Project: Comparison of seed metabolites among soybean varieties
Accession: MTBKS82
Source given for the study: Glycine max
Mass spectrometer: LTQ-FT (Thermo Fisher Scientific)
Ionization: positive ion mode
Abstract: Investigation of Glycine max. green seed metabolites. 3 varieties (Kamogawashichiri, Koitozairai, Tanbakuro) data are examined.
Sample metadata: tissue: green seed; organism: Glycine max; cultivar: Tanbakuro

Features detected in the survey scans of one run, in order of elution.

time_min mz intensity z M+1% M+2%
37.52 738.484 8.2e3 - - -
37.52 625.276 7.2e3 - - -
37.59 1140.657 8.0e3 - - -
37.62 478.293 7.6e4 1 31 -
37.62 478.277 1.0e4 1 24 -
37.62 1215.794 6.2e3 1 95 -
37.65 478.262 5.9e3 - - -
37.68 739.533 6.2e3 - - -
37.79 235.181 1.6e4 1 6 -
37.82 714.506 7.1e3 - - -
37.93 235.180 1.8e4 1 17 -
37.97 378.035 1.6e4 - - -
38.07 1120.729 5.8e3 - - -
38.10 518.324 3.4e4 1 24 -
38.10 518.335 6.1e3 - - -
38.17 532.348 4.4e4 1 41 8
38.17 378.035 1.4e4 - - -
38.17 353.269 1.2e4 1 22 -
38.17 1123.677 8.5e3 1 81 30
38.20 497.311 1.1e5 1 17 2
38.20 515.322 6.7e4 1 16 5
38.20 1118.723 2.8e4 1 64 -
38.20 1029.637 2.6e4 1 46 18
38.20 1252.824 2.4e4 1 81 30
38.20 1046.663 2.0e4 1 71 27
38.20 497.320 1.4e4 1 17 16
38.20 515.333 1.0e4 1 25 32
38.20 1011.626 9.4e3 1 58 -
38.20 532.329 7.9e3 1 34 -
38.20 1132.742 7.0e3 1 75 -
38.20 532.310 5.9e3 - - -
38.41 478.293 2.1e4 1 27 -
38.48 738.543 1.5e4 - - -
38.48 738.529 1.4e4 - - -
38.59 738.507 1.4e5 1 44 -
38.59 739.548 6.4e3 - - -
38.63 738.433 8.7e3 1 47 -
38.63 738.454 8.6e3 - - -
38.70 599.409 7.0e3 1 29 -
38.73 740.514 1.6e4 - - -
38.80 515.322 2.0e4 1 18 -
38.80 532.348 9.1e3 1 46 -
38.80 1252.823 6.5e3 1 89 -
38.88 235.180 1.6e4 1 15 -
38.94 376.038 1.9e4 - - -
38.94 810.917 1.3e4 - - -
38.94 380.032 1.1e4 - - -
38.94 625.276 7.7e3 1 21 -
39.08 235.180 1.7e4 1 18 -
39.32 811.419 6.6e3 - - -
39.46 235.180 1.9e4 - - -
39.83 235.181 1.8e4 1 5 -
39.97 380.032 1.1e4 - - -
40.04 781.557 1.2e4 - - -
40.04 780.568 5.9e3 - - -
40.08 235.180 1.9e4 - - -
40.08 810.415 1.6e4 - - -
40.25 738.483 5.7e3 - - -
40.36 780.554 2.5e4 - - -
40.48 610.284 7.1e3 - - -
40.77 235.180 1.8e4 - - -
40.80 534.364 1.1e4 - - -
40.80 517.338 8.9e3 1 23 -
40.84 260.165 8.5e3 - - -
40.84 499.327 7.3e3 1 50 -
40.90 520.350 1.9e4 - - -
40.90 521.354 1.6e4 1 7 -
40.93 520.340 2.9e5 1 34 3
40.93 520.322 3.8e4 1 23 -
40.93 1039.672 1.3e4 1 54 19
40.93 260.166 1.2e4 2 41 -
40.93 454.293 1.1e4 - - -
40.93 260.168 8.4e3 2 24 -
40.93 260.171 7.1e3 2 22 -
41.32 376.038 2.1e4 - - -
41.32 235.180 1.8e4 - - -
41.45 702.507 5.6e3 - - -
41.58 685.481 9.1e3 - - -
41.70 709.481 1.2e4 - - -
41.75 235.180 1.8e4 - - -
41.87 235.181 1.6e4 1 17 -
42.05 693.449 1.1e4 - - -
42.20 520.328 5.9e3 1 36 -
42.25 520.340 6.3e4 1 38 3
42.25 520.322 8.5e3 1 23 -
42.40 235.180 1.7e4 - - -
42.48 235.181 1.4e4 - - -
42.48 599.410 1.1e4 1 32 -
42.86 235.181 1.8e4 - - -
43.14 736.492 4.5e4 1 37 7
43.14 235.180 1.8e4 - - -
43.19 1118.691 6.5e3 - - -
43.35 938.592 6.1e3 1 40 -
43.51 613.483 4.7e4 1 39 6
43.51 1118.722 2.9e4 1 68 25
43.51 775.536 2.0e4 1 51 14
43.51 378.035 1.7e4 1 27 74
43.51 954.616 1.6e4 1 51 20
43.59 338.342 5.7e3 - - -
43.63 937.589 1.1e4 - - -
